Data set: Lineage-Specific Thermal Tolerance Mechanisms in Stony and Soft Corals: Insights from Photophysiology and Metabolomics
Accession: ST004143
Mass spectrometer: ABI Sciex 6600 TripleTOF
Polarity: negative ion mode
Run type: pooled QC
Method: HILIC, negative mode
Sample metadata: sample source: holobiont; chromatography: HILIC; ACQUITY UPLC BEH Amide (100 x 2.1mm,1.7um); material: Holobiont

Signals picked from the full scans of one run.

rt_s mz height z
413 495.085 5.5e3 -
413 358.836 5.0e3 -
413 278.910 2.6e3 -
413 356.887 2.4e3 -
414 380.816 2.4e3 -
414 256.093 2.4e3 -
414 867.453 2.2e3 -
414 260.871 3.5e4 -
414 298.858 2.8e4 -
414 478.789 2.8e4 -
414 342.864 1.5e4 -
414 500.767 1.1e4 -
414 158.925 7.9e3 -
414 238.138 4.8e3 -
414 320.882 4.7e3 1
414 276.841 4.6e3 -
414 78.959 4.5e3 -
414 522.747 4.4e3 -
414 278.871 3.7e3 -
414 220.880 3.1e3 -
414 740.666 2.9e3 -
414 300.855 2.6e3 -
414 718.684 2.2e3 -
414 544.725 2.2e3 -
415 260.872 3.5e4 -
415 274.104 2.1e4 1
415 294.849 3.8e3 -
416 272.882 5.3e3 1
416 855.373 3.3e3 -
417 251.078 2.4e3 1
418 333.058 1.0e4 1
418 415.144 1.6e4 1
418 478.139 1.5e4 1
418 475.165 4.1e3 1
418 445.129 3.5e3 -
419 473.173 3.3e3 1
420 558.323 4.5e3 1
422 607.181 4.9e3 1
423 629.261 2.4e3 1
425 536.137 3.9e3 1
425 565.043 3.0e3 -
425 396.052 7.4e3 1
427 615.248 2.7e3 1
427 300.048 9.0e3 1
428 566.155 1.8e4 1
428 503.159 1.6e4 1
428 563.180 6.9e3 1
428 487.098 3.4e3 -
430 870.502 5.7e3 1
430 871.502 2.8e3 -
430 216.135 2.3e3 -
431 445.050 4.4e3 1
435 259.141 2.2e3 -
437 659.250 7.0e3 1
438 404.102 3.4e3 1
439 341.108 5.8e3 1
441 275.087 3.1e3 1
441 563.180 2.6e3 1
441 503.160 8.8e3 1
442 566.155 2.9e4 1
443 230.125 2.3e3 1
445 831.379 2.9e3 1
448 699.305 4.2e3 -
453 141.016 4.1e3 1
469 635.203 2.4e3 1
472 537.138 1.6e4 1
472 559.117 5.3e3 1
472 553.109 3.9e3 1
473 257.077 6.6e3 2
477 238.891 1.6e4 -
477 340.835 8.2e3 -
477 400.847 5.4e3 1
478 174.992 6.3e3 -
478 203.023 6.8e3 -
480 1118.231 2.5e3 1
481 159.014 6.0e3 -
482 577.195 4.3e3 1
483 665.212 5.3e3 1
483 728.208 4.3e3 1
483 725.233 2.9e3 1
485 201.025 3.9e4 1
485 644.203 2.6e4 1
485 321.598 4.9e3 2
485 666.182 4.0e3 1
491 797.253 5.0e3 1
495 398.824 1.2e4 -
495 191.019 2.6e3 -
496 1011.347 2.5e3 1
498 632.196 1.0e4 2
499 662.208 2.9e3 2
503 959.307 2.5e3 1
503 478.790 2.4e3 -
520 338.893 3.4e3 -
534 78.960 6.9e3 -
546 267.146 3.3e3 -
569 236.992 4.3e3 -
569 439.111 3.2e3 -
570 517.088 2.4e3 -
580 176.895 2.5e3 -
580 196.904 2.2e3 1
